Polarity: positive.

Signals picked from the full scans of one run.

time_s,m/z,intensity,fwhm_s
874,816.450,6.2e1,10
874,813.533,4.3e1,6
874,317.210,4.1e1,3
874,657.298,3.1e1,3
874,740.516,3.0e1,10
875,625.448,9.7e1,13
875,638.281,6.8e1,4
875,622.284,5.5e1,11
875,639.425,5.3e1,6
875,582.415,4.9e1,11
875,650.421,4.4e1,8
875,829.513,3.8e1,2
875,365.236,3.7e1,12
875,512.744,3.5e1,8
875,585.439,3.2e1,3
875,381.242,6.7e1,25
875,822.532,4.9e1,4
875,824.550,4.4e1,9
875,627.460,4.1e1,12
875,787.497,3.9e1,16
875,382.245,3.0e1,9
876,989.558,8.3e1,6
876,732.561,5.4e1,25
876,777.470,3.9e1,3
876,317.213,3.5e1,10
876,618.428,1.2e2,10
876,817.469,1.2e2,12
876,780.548,8.6e1,3
877,634.424,8.1e1,12
877,638.274,6.0e1,6
877,391.278,4.2e1,5
877,679.424,3.6e1,4
877,643.280,3.3e1,7
877,487.337,3.1e1,3
877,639.286,8.9e1,16
877,583.420,7.8e1,11
877,761.477,6.4e1,6
877,797.526,5.3e1,6
877,790.356,3.8e1,7
877,665.409,3.7e1,7
878,633.418,1.2e2,20
878,649.415,7.6e1,19
878,632.413,5.0e1,13
878,984.594,4.9e1,13
878,827.529,3.6e1,3
878,656.427,6.3e1,11
878,584.426,6.3e1,8
878,501.358,5.8e1,10
878,655.282,4.9e1,4
878,632.405,4.8e1,18
878,497.306,4.7e1,3
878,517.368,4.3e1,4
878,607.295,3.4e1,5
878,335.261,3.2e1,8
878,613.485,3.1e1,8
879,571.473,1.3e2,30
879,765.475,3.4e1,6
879,819.467,3.4e1,8
879,984.604,4.9e1,13
879,663.410,3.2e1,4
880,989.548,8.5e1,17
880,703.438,4.8e1,4
880,626.448,4.7e1,11
880,738.495,1.3e2,13
880,571.470,1.1e2,8
880,263.867,8.8e1,3
880,803.488,4.5e1,12
880,487.348,4.3e1,10
880,236.162,3.6e1,7
881,627.284,7.2e1,8
881,497.312,6.3e1,7
881,294.243,4.3e1,9
881,704.429,3.1e1,8
881,263.959,1.1e2,5
881,389.184,8.2e1,12
881,238.180,5.7e1,9
881,766.507,5.3e1,2
881,223.190,4.4e1,8
881,707.470,4.3e1,10
881,740.497,4.3e1,8
881,607.285,3.1e1,6
881,689.418,3.0e1,6
882,264.868,1.0e2,9
882,989.555,9.6e1,6
882,265.068,5.1e1,5
882,245.205,3.1e1,6
882,802.474,8.8e1,9
882,703.451,5.6e1,4
882,265.072,5.1e1,5
882,753.497,4.4e1,12
882,390.184,3.5e1,9
882,677.365,3.4e1,5
883,721.453,7.9e1,11
883,761.463,7.6e1,10
883,328.252,6.2e1,2
883,808.517,5.8e1,9
883,418.198,5.3e1,7
883,595.466,4.1e1,9
883,236.167,4.1e1,12
883,767.499,3.2e1,8
883,823.374,3.2e1,11
883,177.057,6.0e1,5
883,797.504,4.8e1,6
883,644.461,3.7e1,4
883,659.415,3.0e1,4
884,760.446,9.8e1,4
884,777.457,7.1e1,8
884,703.439,4.8e1,4
884,765.461,4.4e1,6
884,833.425,4.1e1,4
884,279.253,3.1e1,10
885,265.263,7.0e1,4
885,626.273,4.4e1,11
885,326.236,4.2e1,8
885,653.288,3.7e1,5
885,260.237,3.6e1,9
885,247.222,3.4e1,7
885,650.410,3.0e1,4
885,815.438,9.3e1,10
885,643.457,7.7e1,21
885,417.194,5.5e1,9
885,733.385,3.7e1,7
885,326.229,3.2e1,5
886,822.546,4.5e1,6
886,705.447,3.5e1,4
886,795.513,1.1e2,9
886,687.301,6.2e1,10
887,760.472,7.5e1,5
887,773.424,4.6e1,11
887,245.882,4.4e1,19
887,657.297,4.3e1,8
887,609.447,3.2e1,7
887,819.488,3.5e1,5
888,601.432,6.5e1,4
888,654.304,7.2e1,13
888,177.055,6.3e1,22
888,140.994,4.0e1,7
888,585.435,3.2e1,7
888,754.532,3.1e1,7
889,383.253,5.2e1,8
889,707.464,4.3e1,16
890,270.280,1.1e2,9
890,653.296,4.2e1,5
890,145.955,3.3e1,10
891,284.291,7.6e1,8
891,685.285,5.8e1,8
891,317.208,3.9e1,6
891,349.206,3.3e1,7
891,609.456,3.3e1,5
891,752.489,6.7e1,3
891,572.473,5.7e1,18
891,399.252,3.1e1,6
892,780.555,8.4e1,9
892,631.407,6.0e1,5
892,757.429,5.1e1,6
892,409.202,4.3e1,17
892,638.280,3.1e1,3
893,761.482,9.5e1,7
893,665.411,3.1e1,5
893,649.408,5.7e1,6
893,632.412,4.6e1,3
893,744.498,3.3e1,5
893,637.286,3.1e1,5
894,571.470,1.1e2,6
894,761.495,8.4e1,7
894,830.507,4.2e1,5
894,469.280,3.7e1,4
894,315.195,3.5e1,8
894,689.401,3.4e1,4
895,608.276,5.2e1,2
895,804.511,4.4e1,7
895,817.470,4.1e1,4
895,182.962,7.1e1,39
895,846.503,6.0e1,4
895,765.473,4.7e1,10
895,715.210,4.0e1,7
895,245.884,3.9e1,5
895,791.508,3.1e1,4
896,263.244,1.1e2,7
896,572.484,5.5e1,4
896,763.495,3.8e1,6
896,780.551,7.8e1,9
896,337.174,6.0e1,6
896,391.286,4.6e1,4
896,281.247,4.4e1,7
897,270.282,4.1e1,8
897,108.907,4.1e1,11
897,770.481,3.4e1,4
897,712.462,3.4e1,5
897,611.462,8.0e1,3
897,184.986,6.6e1,48
897,610.280,5.5e1,4
897,672.434,5.0e1,3
897,489.360,3.6e1,7
898,752.503,5.7e1,3
898,993.574,3.9e1,4
898,680.204,5.9e1,4
898,649.429,3.7e1,5
899,609.452,7.9e1,9
899,101.508,5.9e1,40
899,117.960,4.2e1,3
899,640.281,1.0e2,6
899,718.278,5.2e1,3
899,724.269,4.1e1,4
899,1312.515,3.3e1,7
899,774.513,3.0e1,4
900,692.267,8.6e1,5
900,667.254,8.1e1,9
900,1291.538,7.9e1,6
900,1007.544,6.4e1,10
900,607.277,5.6e1,3
900,1297.474,4.4e1,4
900,710.284,1.0e2,11
900,1273.539,1.0e2,9
900,138.980,7.9e1,40
900,610.274,7.1e1,6
900,641.277,7.0e1,8
900,738.280,6.3e1,7
900,762.205,5.1e1,7
900,1349.466,4.7e1,4
900,589.252,4.4e1,5
900,139.989,3.8e1,16
900,959.861,3.7e1,6
900,754.278,3.6e1,8
900,740.279,3.1e1,4
901,627.290,1.2e2,4
901,715.268,1.1e2,10
901,1255.517,1.0e2,7
901,668.258,9.6e1,10
901,681.259,9.6e1,5
901,1289.531,7.9e1,8
901,1247.568,7.6e1,6
901,1400.765,6.6e1,5
901,662.292,5.4e1,11
901,506.198,5.1e1,8
901,725.238,5.1e1,6
901,658.273,4.9e1,6
901,1271.512,4.9e1,8
901,723.264,4.7e1,7
901,621.659,4.6e1,8
901,736.265,4.3e1,8
901,133.977,3.6e1,9
901,1246.531,1.3e2,4
901,660.241,1.1e2,6
901,1307.531,7.2e1,8
901,744.296,5.1e1,9
901,631.412,4.0e1,6
901,755.273,3.5e1,5
901,1323.552,3.2e1,4
901,747.259,3.2e1,7
901,772.501,3.0e1,5
902,657.282,1.3e2,10
902,665.271,7.2e1,7
902,727.179,6.3e1,7
902,1309.563,5.7e1,9
902,1243.031,5.5e1,7
902,1008.544,3.8e1,8
902,642.281,3.8e1,5
902,513.358,3.5e1,2
902,1323.536,3.5e1,5
902,959.356,3.2e1,9
902,541.394,3.1e1,6
902,725.474,3.1e1,5
902,678.215,1.1e2,4
902,627.485,1.0e2,7
902,683.272,1.0e2,8
902,717.272,1.0e2,7
902,598.433,7.9e1,4
902,101.010,5.6e1,38
902,1290.533,5.5e1,8
902,111.521,5.1e1,12
902,758.267,4.7e1,6
902,765.263,4.0e1,4
902,1294.560,3.9e1,3
902,730.186,3.8e1,10
902,1349.447,3.8e1,6
902,1315.528,3.4e1,4
902,629.243,3.3e1,4
903,1255.536,1.1e2,5
903,737.275,9.7e1,8
903,761.490,9.3e1,9
903,727.294,8.2e1,5
903,645.413,6.1e1,10
903,727.168,5.6e1,4
903,715.416,4.3e1,3
903,1297.482,4.3e1,3
903,990.556,4.3e1,4
903,1864.849,4.2e1,4
903,700.274,8.5e1,11
903,692.276,7.5e1,5
903,749.273,5.0e1,9
903,698.269,4.9e1,7
903,753.513,4.0e1,7
904,743.482,1.3e2,9
904,722.280,7.7e1,9
904,674.267,5.9e1,4
904,697.269,5.5e1,4
904,763.215,4.8e1,4
904,503.357,4.7e1,5
904,1272.543,3.5e1,3
904,730.308,3.1e1,4
904,691.262,9.0e1,10
904,640.290,8.7e1,5
904,810.540,8.4e1,12
904,783.482,8.3e1,6
904,735.265,8.2e1,9
904,684.268,7.3e1,9
904,770.485,4.7e1,4
904,283.281,3.8e1,8
904,489.354,3.5e1,11
904,757.563,3.0e1,5
905,626.784,1.0e2,8
905,601.429,6.8e1,9
905,823.540,5.6e1,5
905,628.278,5.4e1,4
905,572.474,4.9e1,3
905,513.355,4.1e1,6
905,678.205,7.2e1,6
905,744.483,7.0e1,8
905,675.260,6.0e1,7
905,877.537,5.5e1,4
905,607.290,5.1e1,5
905,696.305,5.0e1,3
905,753.262,4.6e1,6
906,993.564,6.1e1,6
906,680.212,5.2e1,4
906,1384.780,3.9e1,5
906,822.540,1.2e2,7
906,984.595,7.6e1,6
906,618.423,5.8e1,6
906,497.255,4.5e1,6
907,816.456,8.9e1,4
907,496.244,5.7e1,10
907,811.523,5.4e1,7
907,626.452,5.1e1,6
907,631.407,4.7e1,4
907,776.440,4.6e1,3
907,477.317,4.2e1,3
907,565.428,4.2e1,4
907,531.381,3.9e1,5
907,878.537,3.4e1,4
907,970.622,9.1e1,9
907,809.543,8.2e1,7
907,762.491,5.5e1,10
907,806.549,4.1e1,3
907,877.544,3.8e1,3
907,417.198,3.7e1,5
907,737.493,3.6e1,7
907,605.374,3.2e1,6
907,935.577,3.2e1,11
908,709.466,7.5e1,8
908,402.199,7.4e1,6
908,598.427,7.3e1,3
908,729.466,7.2e1,7
908,748.473,6.6e1,4
908,869.416,5.6e1,5
908,649.420,5.4e1,12
908,239.237,5.2e1,4
908,517.366,4.8e1,6
908,740.505,4.4e1,4
908,772.512,4.1e1,6
908,661.419,3.5e1,6
908,270.279,3.2e1,20
908,331.284,9.7e1,10
908,719.416,9.4e1,7
908,190.002,7.8e1,7
908,557.390,6.9e1,5
908,402.205,6.9e1,5
908,503.355,6.8e1,5
908,686.284,6.8e1,10
908,117.962,5.3e1,29
908,871.407,4.5e1,7
908,632.400,3.7e1,4
909,775.419,9.1e1,5
909,701.439,7.0e1,6
909,738.503,6.0e1,6
909,692.451,5.1e1,5
909,565.418,5.1e1,8
909,477.324,4.4e1,3
909,467.243,4.4e1,7
909,689.417,3.6e1,3
909,245.879,3.5e1,3
909,705.413,1.1e2,3
909,760.454,1.1e2,5
909,793.444,1.0e2,5
909,754.478,9.1e1,5
909,840.543,8.7e1,4
909,771.510,7.8e1,12
909,262.252,7.8e1,19
909,613.468,6.9e1,3
909,691.445,6.3e1,7
909,177.055,6.2e1,42
909,539.378,6.1e1,5
909,650.423,3.7e1,6
909,658.430,3.6e1,3
909,680.380,3.5e1,6
909,678.471,3.2e1,7
909,843.477,3.2e1,4
910,840.552,8.5e1,25
910,758.567,4.9e1,9
